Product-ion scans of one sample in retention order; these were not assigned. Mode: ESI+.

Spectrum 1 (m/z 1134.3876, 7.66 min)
over 30%	110.0733	120.0784	129.1018	136.0735	159.0904	183.0869	191.1220	204.1339	244.0937	315.1329	326.1676	405.2227	616.1749	656.5999

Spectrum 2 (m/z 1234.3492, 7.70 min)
over 30%	120.0800	136.0751	138.0587	143.1188	204.0864	366.1371	615.1632	616.1723	1231.3302
10 to 30%	153.1065	169.0946	203.0991	233.1299	684.8581

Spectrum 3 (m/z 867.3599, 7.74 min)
over 30%	110.0725	120.0813	129.1014	136.0766	159.0904	187.1090
10 to 30%	171.1110	185.1637	200.1396	201.1235	213.0883	228.1393	243.1391	261.0908

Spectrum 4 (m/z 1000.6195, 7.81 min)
over 30%	101.0692	120.0800	129.1021	130.0689	136.0751	159.0927	201.1264	242.1520	366.1448	384.2142	416.2118	616.1719
10 to 30%	502.2690	617.1801

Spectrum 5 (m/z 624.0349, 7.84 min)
over 30%	622.0290
10 to 30%	540.0058
up to 10%	289.9424	331.9520	393.9709	413.9757	415.9741	455.9868	475.9926	477.9886	541.0099	558.0156	624.0328

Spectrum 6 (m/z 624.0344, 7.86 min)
over 30%	622.0288
10 to 30%	540.0063
up to 10%	331.9554	393.9700	455.9886	475.9928	477.9882	558.0162	624.0323

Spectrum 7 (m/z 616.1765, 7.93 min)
over 30%	557.1619	616.1765
10 to 30%	558.1676
up to 10%	363.9211	498.1485	499.1500	540.0011	541.1526	543.1508	555.1599	556.1711	559.1660	601.1532	614.1754

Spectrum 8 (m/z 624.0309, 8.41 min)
over 30%	622.0284
10 to 30%	540.0042
up to 10%	393.9700	413.9765	415.9719	455.9873	475.9935	477.9884	558.0134	624.0304

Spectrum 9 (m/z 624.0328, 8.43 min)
over 30%	622.0291
10 to 30%	540.0051
up to 10%	331.9530	351.9616	393.9697	413.9773	415.9701	455.9879	475.9940	477.9880	541.0068	558.0156	624.0335

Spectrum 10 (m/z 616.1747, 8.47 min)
over 30%	557.1619	616.1746
10 to 30%	558.1669
up to 10%	141.1028	166.0763	187.1119	213.0239	255.0811	313.2715	474.2625	555.1725	559.1726	560.1675	614.1840

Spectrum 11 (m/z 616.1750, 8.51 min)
over 30%	557.1625	616.1768
10 to 30%	558.1686
up to 10%	169.0844	313.2816	330.9225	395.7270	400.9418	498.1494	539.9949	555.1056	555.1711	559.1550	614.1635

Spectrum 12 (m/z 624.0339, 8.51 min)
over 30%	622.0287
10 to 30%	540.0063
up to 10%	351.9569	393.9696	413.9761	415.9727	455.9871	475.9937	477.9884	558.0170	624.0339

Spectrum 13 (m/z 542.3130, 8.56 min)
over 30%	104.1057	146.9797	184.0706	483.2409
10 to 30%	337.2686	484.2420	542.3143
up to 10%	105.1082	124.9994	185.0751	212.0511	240.0979	338.2716	485.2442

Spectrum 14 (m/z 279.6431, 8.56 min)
over 30%	104.1031	112.9901	118.9176	124.9981	136.9297	162.9433	172.9460	180.9553	184.0713	185.0725	198.9650
10 to 30%	154.9411	163.0144	213.9548

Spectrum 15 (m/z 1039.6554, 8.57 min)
over 30%	520.3314
10 to 30%	104.1054	184.0714	521.3351
up to 10%	105.1096	110.0690	120.0789	228.1314	240.1342	502.3236	522.3365	523.3284	542.3106	1039.6530

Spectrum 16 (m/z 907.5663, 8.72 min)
over 30%	313.2695	454.2870
10 to 30%	104.1054	136.0742	155.0060	159.0920	184.0699	314.2722	436.2753
up to 10%	110.0702	129.1003	216.0588	393.2326	496.3336

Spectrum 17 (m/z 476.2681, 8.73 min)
over 30%	313.2703	337.2708	433.2253
10 to 30%	145.9926	149.1291	154.9409	155.0094	195.0018	338.2736	342.2964	415.2158	434.2325	449.1788	476.2749

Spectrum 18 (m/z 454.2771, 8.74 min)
over 30%	313.2625
10 to 30%	282.2688	314.2646
up to 10%	98.9806	123.1112	155.0040	173.0133	216.0565	239.2272	283.2730	315.2681

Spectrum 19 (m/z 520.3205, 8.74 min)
over 30%	104.1032	184.0670	459.2313
10 to 30%	146.9766	313.2614	460.2335	520.3188
up to 10%	124.9960	185.0685	314.2662	337.2596	478.3124	502.3117	518.3008

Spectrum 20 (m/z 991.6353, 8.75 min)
over 30%	496.3227
10 to 30%	104.1033	184.0670	497.3250	991.6353
up to 10%	478.3110	498.3273

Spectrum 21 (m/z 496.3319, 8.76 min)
over 30%	104.1053	184.0716
10 to 30%	124.9975	185.0725	496.3291
up to 10%	166.0591	258.1043	313.2662	314.2693	478.3171

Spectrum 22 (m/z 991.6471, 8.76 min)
over 30%	496.3283
10 to 30%	104.1044	184.0697	497.3306
up to 10%	478.3167	498.3318	991.6462

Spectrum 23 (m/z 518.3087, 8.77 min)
over 30%	104.1045	184.0694	459.2357
10 to 30%	146.9785	313.2663	460.2398	518.3078
up to 10%	124.9981	185.0747	314.2692	337.2676	461.2441	478.3146	502.3175

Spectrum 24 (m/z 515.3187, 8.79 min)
over 30%	104.1083	313.2769	459.2519
10 to 30%	146.9833	184.0752	460.2549	478.3310
up to 10%	105.1106	162.9478	198.9677	240.1031	278.9380	449.1887	486.7949

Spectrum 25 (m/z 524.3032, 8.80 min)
over 30%	184.0751
10 to 30%	104.1076	185.0764	211.0342	337.2737	478.3350	496.2372	496.3454
up to 10%	124.9998	163.0179	186.0805	258.0123	258.1144	282.0125

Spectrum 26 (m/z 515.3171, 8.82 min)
over 30%	104.1080	459.2522
10 to 30%	146.9823	184.0737	313.2780	478.3386
up to 10%	124.9998	180.9561	240.1024	339.2981	415.2252	460.2559	479.3440	515.3242

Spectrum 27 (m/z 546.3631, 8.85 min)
over 30%	184.0765
10 to 30%	104.1081	546.3614
up to 10%	105.1118	125.0021	146.9849	185.0805	258.1162	363.2913	528.3500	544.3485

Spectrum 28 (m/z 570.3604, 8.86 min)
over 30%	184.0762
10 to 30%	104.1075	146.9826	158.0826	313.2749	509.2677	510.2756	570.3586
up to 10%	105.0719	152.0603	185.0800	258.1154	387.2979	568.3403

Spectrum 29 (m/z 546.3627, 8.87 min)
over 30%	184.0763
10 to 30%	104.1078	546.3633
up to 10%	125.0019	146.9841	166.0649	185.0787	258.1135	339.2949	363.2965	485.2737	528.3502

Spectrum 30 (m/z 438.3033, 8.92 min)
over 30%	266.2875
10 to 30%	267.2910	284.2990
up to 10%	133.1040	142.0285	155.0121	285.3029	364.2650	375.3374	385.3173	402.3398	403.3294	420.2934	438.3037

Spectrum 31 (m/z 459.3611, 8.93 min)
over 30%	459.3603
10 to 30%	417.2414
up to 10%	136.9332	152.0586	176.9939	210.9689	257.0917	266.2949	285.9712	337.2737	399.2418	418.2425	419.2515	433.2162

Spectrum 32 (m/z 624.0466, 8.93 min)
over 30%	622.0369
10 to 30%	540.0119
up to 10%	289.9474	331.9561	351.9649	393.9744	413.9799	455.9919	475.9984	477.9958	541.0181	558.0229	624.0429

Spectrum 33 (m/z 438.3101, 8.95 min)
over 30%	266.2918
10 to 30%	267.2948	284.3022
up to 10%	98.9861	155.0147	268.2978	285.3056	364.2699	420.2981	438.3095

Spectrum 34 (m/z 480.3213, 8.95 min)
over 30%	339.2991
10 to 30%	308.3034	340.3016
up to 10%	95.0874	98.9868	104.1098	135.1212	155.0141	173.0253	184.0777	216.0702	265.2602	309.3070	341.3063

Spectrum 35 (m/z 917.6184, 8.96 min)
over 30%	266.2937	339.2979	438.3094	462.3109	480.3194	481.3266
10 to 30%	129.1058	216.0678	284.3032	308.2976	340.2989	420.2991	439.3101	463.3181

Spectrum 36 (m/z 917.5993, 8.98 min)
over 30%	266.2844	339.2887	340.2951	438.3019	462.2977	480.3089	481.3097
10 to 30%	104.1053	129.1019	155.0091	184.0775	284.2938	308.2954	439.2999

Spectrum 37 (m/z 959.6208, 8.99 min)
over 30%	184.0738	522.3553	523.3594
10 to 30%	104.1073	339.2909
up to 10%	105.1099	129.0998	185.0780	462.2942	480.3093	480.3370	481.3063	504.3429	524.3621

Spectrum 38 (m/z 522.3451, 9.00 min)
over 30%	184.0707
10 to 30%	104.1050	522.3436
up to 10%	124.9973	166.0592	185.0725	258.1047	339.2815	504.3312

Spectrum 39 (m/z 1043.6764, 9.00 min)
over 30%	522.3419	523.3455
10 to 30%	104.1044	184.0697	1043.6772
up to 10%	185.0720	504.3306	524.3496	544.3239

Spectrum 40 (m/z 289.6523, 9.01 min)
over 30%	104.1037	124.9973	170.9099	184.0699	196.9259	199.9327	237.9868	240.0945	256.0002
10 to 30%	157.0116	259.0030	268.9982	270.9651	274.0095

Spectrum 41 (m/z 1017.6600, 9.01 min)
over 30%	104.1039	184.0684	496.3266	522.3419	523.3475
10 to 30%	120.0767	478.3141	497.3277	1017.6620
up to 10%	129.1004	258.1028	498.3307	505.3306	544.3209

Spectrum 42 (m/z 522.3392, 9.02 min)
over 30%	184.0685
10 to 30%	104.1039	522.3372
up to 10%	124.9960	185.0703	258.1010	339.2777	504.3259

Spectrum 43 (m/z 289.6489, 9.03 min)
over 30%	124.9966	140.9811	181.0224	184.0679	188.9187	237.9843	240.0923	255.9989	259.0007
10 to 30%	201.9316	228.9393	268.9937	270.0096	274.9790

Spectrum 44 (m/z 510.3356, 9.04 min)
over 30%	184.0664
10 to 30%	104.1042	510.3335
up to 10%	105.1045	124.9933	185.0704	186.0709	240.0938	258.1018	266.2749	327.2775	337.2658	492.3324	493.3270

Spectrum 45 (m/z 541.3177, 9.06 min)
over 30%	104.1045	485.2530
10 to 30%	146.9771	184.0680	339.2838	486.2530	504.3259
up to 10%	185.0711	381.3051	431.9901	446.2559	475.2029	485.3357	538.3312

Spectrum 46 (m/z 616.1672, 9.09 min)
over 30%	557.1533	616.1686
10 to 30%	50.9811	101.0512	104.1073	176.9988	236.0520	240.0881	281.9971	293.9815	446.1326	529.2496	558.1552	614.1627

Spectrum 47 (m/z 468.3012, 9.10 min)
over 30%	296.2911	327.2826	328.2846
10 to 30%	87.9837	155.0086
up to 10%	93.0669	95.0835	97.0978	112.1190	153.9046	253.2455	281.0499	362.9759	386.8076

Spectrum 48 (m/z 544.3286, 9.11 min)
over 30%	104.1053	184.0712	485.2547
10 to 30%	124.9995	146.9812	339.2793	544.3258
up to 10%	258.1160	271.2334	340.2768	363.2884	475.2041	486.2604	504.3407

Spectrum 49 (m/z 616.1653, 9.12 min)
over 30%	557.1552	616.1636
10 to 30%	291.9402	297.0042	339.2985	357.0847	498.1428	558.1567
up to 10%	280.9499	325.0283	341.1825	477.1731	548.2528	599.3057

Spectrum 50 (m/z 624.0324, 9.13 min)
over 30%	622.0295
10 to 30%	540.0050
up to 10%	331.9527	393.9731	413.9765	415.9721	455.9858	475.9941	477.9895	558.0180	624.0299

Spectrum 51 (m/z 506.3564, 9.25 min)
over 30%	104.1062	181.0245	184.0726	506.3564
10 to 30%	124.9982	166.0619	240.0988	337.2743	365.3022	503.3541
up to 10%	155.0104	185.0808	249.2165	366.3176

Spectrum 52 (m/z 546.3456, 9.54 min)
over 30%	104.1050	184.0714	341.2998	487.2729
10 to 30%	146.9806	488.2770
up to 10%	173.1281	247.2029	342.3030	363.2868	377.2632	487.3308	489.2823	546.3491

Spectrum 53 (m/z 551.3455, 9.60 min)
over 30%	184.0712	551.3463
10 to 30%	185.0769
up to 10%	104.1054	120.9650	124.9998	264.9557	284.0039	304.9406	339.2832	341.3097	389.7498	413.7880	473.2912

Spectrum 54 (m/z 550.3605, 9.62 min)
over 30%	184.0650
10 to 30%	185.0678
up to 10%	124.9939	126.9784	152.0464	165.1564	186.0781	203.1091	396.1364	397.9147	421.7176	488.2544	523.2744	532.3389

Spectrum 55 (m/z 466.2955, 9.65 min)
over 30%	294.2949	295.2983
10 to 30%	292.2784	312.3035	313.3050	392.2613	448.2865	463.2702	464.2809	466.2928
up to 10%	98.9759	155.0023	310.2842	432.3242

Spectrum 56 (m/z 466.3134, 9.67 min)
over 30%	294.3054	295.3073
10 to 30%	312.3167	392.2832	464.2874	466.3107
up to 10%	155.0058	185.1262	198.0481	292.2870	293.2847	313.3167	448.3035	463.2824

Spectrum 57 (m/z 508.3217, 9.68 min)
over 30%	339.2777	367.3078
10 to 30%	98.9827	151.1060	155.0065	155.0606	173.0160	181.1569	275.2602	336.3153	337.2613	368.3134	393.7276
up to 10%	104.1040

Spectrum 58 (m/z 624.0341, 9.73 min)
over 30%	622.0284
10 to 30%	540.0062
up to 10%	331.9534	393.9717	415.9738	455.9862	475.9917	477.9870	558.0172	624.0308

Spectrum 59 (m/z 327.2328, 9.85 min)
over 30%	187.1135	327.2306
10 to 30%	137.0127	188.1236	199.0048	202.8722	219.0412	235.8896	316.8882	325.2162
up to 10%	105.0672	173.1010	221.8715	252.1362

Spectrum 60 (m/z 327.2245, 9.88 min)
over 30%	327.2230
10 to 30%	107.0880	143.0856	159.0112	178.8892	183.1252	184.8643	187.1085	222.8638	224.9291	225.8841	227.1328	283.0659	325.2047

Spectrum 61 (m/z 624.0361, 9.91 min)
over 30%	622.0299
10 to 30%	540.0062
up to 10%	327.2276	331.9543	351.9603	393.9713	415.9748	455.9893	475.9958	477.9904	541.0064	558.0172	624.0316

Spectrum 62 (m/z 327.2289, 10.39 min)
over 30%	327.2267
10 to 30%	109.0624	109.1018	185.1347	187.1062	233.8934	247.0434	261.8941	325.2136
up to 10%	98.9654	111.0819	152.0681	197.1314	238.1673

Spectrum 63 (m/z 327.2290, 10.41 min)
over 30%	327.2296
10 to 30%	91.0580	118.9658	144.9825	163.1104	174.9946	177.0120	187.1165	192.8763	230.8892	285.2192	308.3100	309.2744	324.8682

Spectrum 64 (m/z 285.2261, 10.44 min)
over 30%	285.2234
10 to 30%	115.9678	159.0858	159.1215	173.1399	177.1312	183.1193	185.1330	227.1447	231.1799	233.9099	242.1748	243.1706	243.8918

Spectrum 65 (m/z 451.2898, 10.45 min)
over 30%	113.0016	169.0290	339.2950	340.2982
10 to 30%	135.1195	187.0384
up to 10%	97.1047	107.0870	109.1026	121.1021	149.1329	163.1520	170.0332	265.2565

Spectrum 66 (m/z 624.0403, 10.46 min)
over 30%	622.0388
10 to 30%	540.0150
up to 10%	331.9581	351.9639	393.9789	413.9820	415.9810	455.9929	475.9980	477.9971	541.0151	558.0220	624.0404

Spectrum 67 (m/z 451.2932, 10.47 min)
over 30%	113.0026	169.0308	339.2979
10 to 30%	340.2986
up to 10%	107.0889	121.1029	135.1198	149.1357	163.1508	170.0342	177.1703	187.0399	265.2589	341.3031

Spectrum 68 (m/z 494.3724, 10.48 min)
over 30%	322.3549	323.3575	340.3639
10 to 30%	169.0318	184.0812	339.3000	420.3312	476.3717
up to 10%	113.0620	155.0137	296.1408	341.3640	421.3370	463.2385

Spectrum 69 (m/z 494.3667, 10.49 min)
over 30%	322.3515	340.3614
10 to 30%	155.0142	156.9657	184.0737	323.3553	339.2926	420.3296	463.2139	494.3621
up to 10%	104.1102	125.0024	152.0847	292.3563

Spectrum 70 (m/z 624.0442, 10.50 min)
over 30%	622.0378
10 to 30%	540.0137
up to 10%	331.9604	393.9765	413.9819	415.9820	455.9917	475.9994	477.9957	541.0161	558.0225	624.0446

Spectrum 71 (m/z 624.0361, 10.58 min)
over 30%	622.0294
10 to 30%	540.0060
up to 10%	331.9549	393.9729	413.9762	415.9730	455.9870	475.9952	477.9901	558.0154	624.0340

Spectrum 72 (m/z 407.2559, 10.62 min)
over 30%	112.9997	169.0259
10 to 30%	144.0673	170.0334	171.0302	173.0098	297.0441
up to 10%	98.1052	174.9894	260.9848	287.2056	315.1893	351.1947	361.1053

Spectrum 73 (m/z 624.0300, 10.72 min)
over 30%	622.0289
10 to 30%	540.0046
up to 10%	331.9538	393.9716	413.9779	415.9722	455.9868	475.9920	477.9898	541.0062	558.0157	624.0332

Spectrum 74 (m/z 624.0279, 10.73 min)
over 30%	622.0264
10 to 30%	540.0032
up to 10%	331.9511	393.9698	413.9756	415.9714	455.9848	475.9922	477.9879	541.0043	558.0154	624.0331

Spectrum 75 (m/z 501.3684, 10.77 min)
over 30%	501.3711
10 to 30%	123.1137	175.1498	191.1375	199.1452	231.1390	243.0224	275.1459	318.9468	328.2218	379.1545	395.1954	403.9366	408.8975

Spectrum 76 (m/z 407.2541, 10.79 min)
over 30%	112.9996	169.0258
10 to 30%	137.0008	239.2392
up to 10%	121.0147	131.0191	136.0625	139.0207	142.0061	171.0257	173.0107	268.1329	318.1356	390.7718

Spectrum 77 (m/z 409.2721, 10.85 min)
over 30%	112.9997	169.0271
10 to 30%	170.0240	251.0704
up to 10%	58.9283	125.0006	141.9731	152.9467	175.0105	191.0203	211.0990	213.0268	285.1848	340.2332

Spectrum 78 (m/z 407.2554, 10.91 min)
over 30%	113.0010	169.0271
10 to 30%	94.9915	98.1052	133.0994	155.9853	170.0326	181.0279	184.0681	218.0812	224.9476	251.0683	339.2200	382.1596

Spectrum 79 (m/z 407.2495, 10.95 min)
over 30%	112.9980	169.0240
10 to 30%	94.9891	95.0834	97.9682	121.1046	139.0239	160.9823	181.9944	188.0070	198.9886	220.0517	239.0662	253.2483

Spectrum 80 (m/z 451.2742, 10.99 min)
over 30%	112.9977	169.0237	339.2858	341.2993
10 to 30%	340.2865
up to 10%	95.0842	111.1139	121.0998	135.1164	170.0285	187.0356	265.2500	337.2664	342.3090

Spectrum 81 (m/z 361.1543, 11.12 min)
over 30%	130.9954	140.9808	150.9762	152.9880	154.9953	164.9903	165.0129	166.9968	170.9915	174.9825	176.9863	178.9996	181.0114	188.9979

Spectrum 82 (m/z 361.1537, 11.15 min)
over 30%	140.9810	151.0004	153.9880	154.9942	156.9871	164.9906	165.0132	166.9938	169.0073	170.9902	178.9994	185.0037	191.0004	211.0179

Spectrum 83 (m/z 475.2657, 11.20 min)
over 30%	134.9768	341.2961	473.2504	475.2643
10 to 30%	175.2268	209.0123	337.1897	339.2055	339.2737	342.2980	343.1808	379.2657	385.9436	472.3529

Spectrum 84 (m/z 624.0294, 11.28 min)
over 30%	622.0232
10 to 30%	540.0014
up to 10%	289.9423	331.9520	351.9571	393.9670	413.9734	415.9672	455.9829	475.9890	477.9851	541.0007	558.0091	624.0255

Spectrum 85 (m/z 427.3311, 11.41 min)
over 30%	112.9988	169.0197	427.3290
10 to 30%	97.0993	135.9920	136.0592	167.0060	167.0959	169.0518	173.0422	241.0663	270.0765	313.2659	326.1191

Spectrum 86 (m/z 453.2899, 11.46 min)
over 30%	112.9990	169.0240	341.3000
10 to 30%	339.2853	342.3029
up to 10%	109.1008	111.1147	135.1138	170.0265	187.0336	267.2680	340.2842	341.3628	343.3128

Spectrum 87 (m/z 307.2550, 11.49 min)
over 30%	95.0823	105.0656	107.0828	109.0987	121.0971	131.0833	133.0982	135.1122	143.0816	147.1112	173.1288	177.1579	289.2495
10 to 30%	159.1125

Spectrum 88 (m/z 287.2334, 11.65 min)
over 30%	107.0856	121.0957	159.1159	287.2342
10 to 30%	105.0660	131.0858	133.0965	157.1005	161.1297	192.8719	227.1786	228.8915	269.2239	285.2218

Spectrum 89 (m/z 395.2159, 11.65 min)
over 30%	127.9908	158.9918	160.9889	170.9932	171.9972	174.9879	181.0503	184.9861	186.0156	189.0045	199.0048	213.0385	313.1663	333.1721

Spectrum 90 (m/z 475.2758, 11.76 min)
over 30%	134.9803	341.3033	475.2738
10 to 30%	109.0991	169.0256	209.0190	251.0448	307.1078	339.2826	342.3045	363.1694	363.2881	381.2997	473.2531

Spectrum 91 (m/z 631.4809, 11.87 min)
over 30%	631.4784
10 to 30%	203.0195	321.2418	351.2521	354.1858	591.1638
up to 10%	245.0672	268.0708	271.1093	299.1259	329.2502	336.1773	337.1841	579.8368

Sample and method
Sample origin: Homo sapiens
Instrument: maXis
Preparation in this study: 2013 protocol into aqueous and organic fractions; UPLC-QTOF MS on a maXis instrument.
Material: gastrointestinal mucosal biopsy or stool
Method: aqueous extract, maXis
Project: Human dataset
MassIVE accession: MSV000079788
